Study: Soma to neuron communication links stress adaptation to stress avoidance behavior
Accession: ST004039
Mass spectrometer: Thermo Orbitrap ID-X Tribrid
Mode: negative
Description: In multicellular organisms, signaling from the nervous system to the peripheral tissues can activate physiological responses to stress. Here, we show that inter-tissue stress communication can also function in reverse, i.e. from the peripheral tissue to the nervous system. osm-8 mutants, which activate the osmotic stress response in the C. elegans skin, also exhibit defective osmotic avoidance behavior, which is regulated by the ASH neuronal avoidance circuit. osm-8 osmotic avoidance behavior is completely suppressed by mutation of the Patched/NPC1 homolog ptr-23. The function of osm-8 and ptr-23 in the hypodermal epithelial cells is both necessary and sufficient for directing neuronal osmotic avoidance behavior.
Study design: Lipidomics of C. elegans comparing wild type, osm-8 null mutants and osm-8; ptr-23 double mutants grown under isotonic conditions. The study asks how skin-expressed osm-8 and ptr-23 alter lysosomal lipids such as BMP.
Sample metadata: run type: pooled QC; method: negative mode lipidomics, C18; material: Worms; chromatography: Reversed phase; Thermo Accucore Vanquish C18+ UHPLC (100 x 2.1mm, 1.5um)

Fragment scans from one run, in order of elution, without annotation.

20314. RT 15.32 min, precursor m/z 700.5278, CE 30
253.2177 94
267.2328 999
268.2359 59
450.2984 73
700.5314 103

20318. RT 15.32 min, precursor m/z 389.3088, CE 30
59.0138 999
102.9921 65
108.8144 62

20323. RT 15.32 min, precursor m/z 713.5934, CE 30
120.1714 912
125.5743 999
142.6575 966
295.6688 829
345.2991 765
673.0848 853

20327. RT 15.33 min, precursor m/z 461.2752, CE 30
58.5623 167
59.0137 999
60.0843 178
78.2057 147
113.0606 248

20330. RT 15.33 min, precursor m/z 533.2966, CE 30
59.0139 999
99.0452 693
133.0070 622
267.0669 566
454.9833 545
465.4954 542

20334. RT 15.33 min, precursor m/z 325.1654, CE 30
325.2372 999
325.2756 744
325.3137 747
349.1051 339
1252.9822 393

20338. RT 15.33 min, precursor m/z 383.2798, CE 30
383.2765 999
466.7646 722
582.1104 952
4405.2378 990

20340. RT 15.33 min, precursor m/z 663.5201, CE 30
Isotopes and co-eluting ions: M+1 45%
121.3693 999
141.5419 857
297.7418 886

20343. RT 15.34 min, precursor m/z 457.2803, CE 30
59.0138 999
75.4939 394
251.4566 463
262.5925 386

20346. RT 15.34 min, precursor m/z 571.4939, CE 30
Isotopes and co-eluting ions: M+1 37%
87.0091 999
98.6198 866
158.0735 786
353.5306 799

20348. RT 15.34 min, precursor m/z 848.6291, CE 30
168.0430 445
169.0467 41
773.6176 170
774.6208 999
775.6236 58

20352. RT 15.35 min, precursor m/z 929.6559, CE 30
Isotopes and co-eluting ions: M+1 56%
141.0168 999
168.0429 86
495.0582 30
773.6177 281
774.6209 58

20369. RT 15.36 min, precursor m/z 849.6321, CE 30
122.9854 33
168.0429 429
169.0463 75
773.6151 52
774.6215 261
775.6238 999
776.6292 60

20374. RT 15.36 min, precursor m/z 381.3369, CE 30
66.0028 165
96.0884 204
159.0826 193
381.3345 999

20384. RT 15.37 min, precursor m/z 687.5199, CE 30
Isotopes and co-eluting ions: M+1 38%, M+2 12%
189.8892 776
244.7244 725
280.0157 999
443.6196 717

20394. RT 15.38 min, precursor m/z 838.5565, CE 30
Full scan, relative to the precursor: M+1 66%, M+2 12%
100.9115 49
121.0935 45
281.2482 999
295.2651 524
368.2520 53
756.5529 260

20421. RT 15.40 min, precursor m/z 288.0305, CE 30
59.0138 999
185.9626 59
203.9728 106
227.9726 153
228.9815 48

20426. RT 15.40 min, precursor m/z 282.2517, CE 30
50.3763 73
83.0509 103
107.9059 73
168.7744 81
282.2517 999

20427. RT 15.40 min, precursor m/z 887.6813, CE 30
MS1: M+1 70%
128.0697 772
174.9905 746
180.5080 728
267.2361 999
324.5607 594

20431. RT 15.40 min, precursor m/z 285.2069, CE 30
59.0139 867
285.2080 999

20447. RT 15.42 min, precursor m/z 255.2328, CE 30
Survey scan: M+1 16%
87.0086 5
255.2325 999

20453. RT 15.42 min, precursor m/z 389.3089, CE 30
57.2208 44
59.0139 999
87.0089 43
111.8648 51
284.6346 43

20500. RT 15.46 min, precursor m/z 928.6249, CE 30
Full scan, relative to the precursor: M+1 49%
141.0166 999
196.1573 217
349.8484 195
773.6210 274

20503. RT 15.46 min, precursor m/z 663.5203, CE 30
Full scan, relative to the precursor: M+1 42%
292.3442 984
364.7913 999
564.0598 993
570.7298 990

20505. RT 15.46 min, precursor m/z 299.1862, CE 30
59.0140 999
73.0294 348
81.0346 339
87.0088 457
96.9217 264
96.9561 290
217.0030 285
291.3564 275
299.1896 970

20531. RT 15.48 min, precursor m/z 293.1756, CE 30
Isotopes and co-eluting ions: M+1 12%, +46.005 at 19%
53.0063 234
193.1602 999
249.1872 548
293.1780 529

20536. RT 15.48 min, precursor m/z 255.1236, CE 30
89.1078 885
255.1229 999

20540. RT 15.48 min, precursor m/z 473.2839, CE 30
59.0138 415
143.0724 133
201.9892 73
228.0062 81
473.2824 999

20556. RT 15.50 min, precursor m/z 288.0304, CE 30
59.0138 999
185.9634 50
203.9727 105
227.9729 140
228.9808 43

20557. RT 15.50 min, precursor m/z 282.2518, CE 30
67.5306 65
129.9290 62
201.7614 65
282.2515 999

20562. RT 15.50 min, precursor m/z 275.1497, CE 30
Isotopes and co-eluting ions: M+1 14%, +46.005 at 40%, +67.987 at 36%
59.0139 660
63.0559 290
87.0087 363
143.0719 409
275.1517 999

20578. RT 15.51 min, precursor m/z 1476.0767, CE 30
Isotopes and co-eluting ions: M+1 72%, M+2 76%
279.2330 999
283.3530 47
464.3113 77
681.5426 50
726.5436 274
745.6608 45

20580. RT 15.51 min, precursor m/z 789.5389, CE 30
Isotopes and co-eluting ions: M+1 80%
124.1086 217
130.0837 208
191.9542 203
279.2348 999
281.2495 526
381.3418 201
530.9843 223
648.8755 201
726.5400 313

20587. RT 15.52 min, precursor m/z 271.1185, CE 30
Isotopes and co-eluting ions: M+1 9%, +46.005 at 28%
59.0138 382
73.0291 340
87.0088 358
271.1208 999

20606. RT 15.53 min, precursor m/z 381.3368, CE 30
106.0405 196
178.5867 185
381.3369 999

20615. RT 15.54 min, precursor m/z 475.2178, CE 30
59.0139 999
87.0092 552
97.0660 404
212.7961 345
263.2314 351

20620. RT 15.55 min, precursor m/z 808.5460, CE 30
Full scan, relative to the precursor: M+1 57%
279.1930 34
279.2328 999
280.2345 44
446.3077 44
464.3146 88
726.5457 217

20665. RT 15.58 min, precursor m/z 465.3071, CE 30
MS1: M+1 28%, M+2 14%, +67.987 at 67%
59.0137 999
100.2224 173
104.7498 154
108.2156 159
130.7811 171
229.6404 222
405.2857 310

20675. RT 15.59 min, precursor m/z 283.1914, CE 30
57.0343 357
283.1947 999

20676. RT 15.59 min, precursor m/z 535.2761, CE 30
59.0139 999
96.0130 473
449.7170 525
494.5729 469

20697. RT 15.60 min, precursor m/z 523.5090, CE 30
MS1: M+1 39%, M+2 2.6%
87.0089 15
106.9501 14
212.9393 14
299.9256 14
402.3079 14
523.5097 999

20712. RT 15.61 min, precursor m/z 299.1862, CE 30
59.0138 574
61.0866 241
97.0295 228
99.0451 344
113.0615 340
122.0899 251
217.0039 672
299.1902 999

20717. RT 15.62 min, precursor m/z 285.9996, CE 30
56.9809 277
59.0138 999
87.0026 293
283.0720 292

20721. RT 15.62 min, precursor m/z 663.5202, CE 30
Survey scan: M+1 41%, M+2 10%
100.9332 999
130.5940 631
301.1300 615

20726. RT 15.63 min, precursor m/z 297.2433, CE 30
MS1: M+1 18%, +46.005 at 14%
104.9829 47
297.2433 999

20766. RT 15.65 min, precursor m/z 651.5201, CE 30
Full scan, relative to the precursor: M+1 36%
71.4167 916
100.9335 999
158.7422 848
323.6073 842
411.0932 906
539.0654 845

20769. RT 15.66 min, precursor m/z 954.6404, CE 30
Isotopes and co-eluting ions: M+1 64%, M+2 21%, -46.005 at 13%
100.5193 66
114.6355 74
129.2645 72
141.0170 999
176.2791 67
401.8535 76

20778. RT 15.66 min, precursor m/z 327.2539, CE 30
59.0138 463
131.2256 195
184.6770 192
251.6862 205
257.9341 208
327.2570 999

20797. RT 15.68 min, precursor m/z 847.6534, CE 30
168.0427 362
267.2315 246
268.2356 116
269.2484 217
270.2530 145
281.2499 87
282.2535 56
283.2650 54
284.2710 57
295.2642 260
296.2666 192
297.2805 182
298.2832 148
305.2475 75
421.0993 33
773.6107 999
774.6194 127

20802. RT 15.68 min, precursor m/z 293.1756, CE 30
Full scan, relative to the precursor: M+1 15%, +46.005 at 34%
193.0371 310
193.1603 999
249.1871 451
277.8980 373
293.1796 624

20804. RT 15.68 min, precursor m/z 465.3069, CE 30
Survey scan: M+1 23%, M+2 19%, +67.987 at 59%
59.0138 999
87.0354 220
405.2863 311

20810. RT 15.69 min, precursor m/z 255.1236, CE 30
255.1228 7
255.1980 78
255.2326 999
255.2586 20

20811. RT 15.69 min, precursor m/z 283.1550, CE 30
201.0255 999

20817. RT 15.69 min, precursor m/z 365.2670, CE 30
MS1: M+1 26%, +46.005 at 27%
56.4278 193
61.3327 193
228.3104 192
283.2653 999
365.2641 205

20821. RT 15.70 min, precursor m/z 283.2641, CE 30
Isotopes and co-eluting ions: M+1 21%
283.1562 6
283.1965 15
283.2641 999
283.3298 5
283.3465 8

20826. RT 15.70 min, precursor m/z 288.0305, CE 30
59.0138 999
185.9622 59
203.9728 111
227.9730 137

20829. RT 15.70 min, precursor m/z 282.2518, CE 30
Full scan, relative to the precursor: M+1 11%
101.7044 75
122.6326 65
201.1705 58
282.2515 999

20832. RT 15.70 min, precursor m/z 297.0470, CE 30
55.0014 273
65.0694 296
92.0014 259
204.1950 232
221.9603 241
247.0049 301
297.0474 999

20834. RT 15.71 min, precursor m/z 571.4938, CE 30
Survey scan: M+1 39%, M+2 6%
93.7385 999
126.2329 937

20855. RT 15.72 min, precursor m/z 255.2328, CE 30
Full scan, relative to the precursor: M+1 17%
255.1229 5
255.1614 10
255.1982 77
255.2326 999
255.2585 21
255.2870 6
255.3026 7

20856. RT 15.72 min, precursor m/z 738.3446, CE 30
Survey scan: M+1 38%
79.8946 815
92.0727 766
102.0068 776
128.9743 999
148.9721 778
167.1672 910
208.8778 822
209.7659 807
214.7778 807
231.9814 803
243.9863 776
368.9240 826
399.7072 769
488.1664 786
490.5971 837
497.8405 835
586.6841 806
586.8013 827
603.9996 790
648.2491 812
697.5491 796
718.7050 848

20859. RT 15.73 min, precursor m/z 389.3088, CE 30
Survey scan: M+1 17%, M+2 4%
59.0138 999
61.0352 40
66.9139 38
133.8241 50

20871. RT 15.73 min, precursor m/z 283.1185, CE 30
282.2511 14
283.1569 7
283.1969 14
283.2642 999
283.3471 9
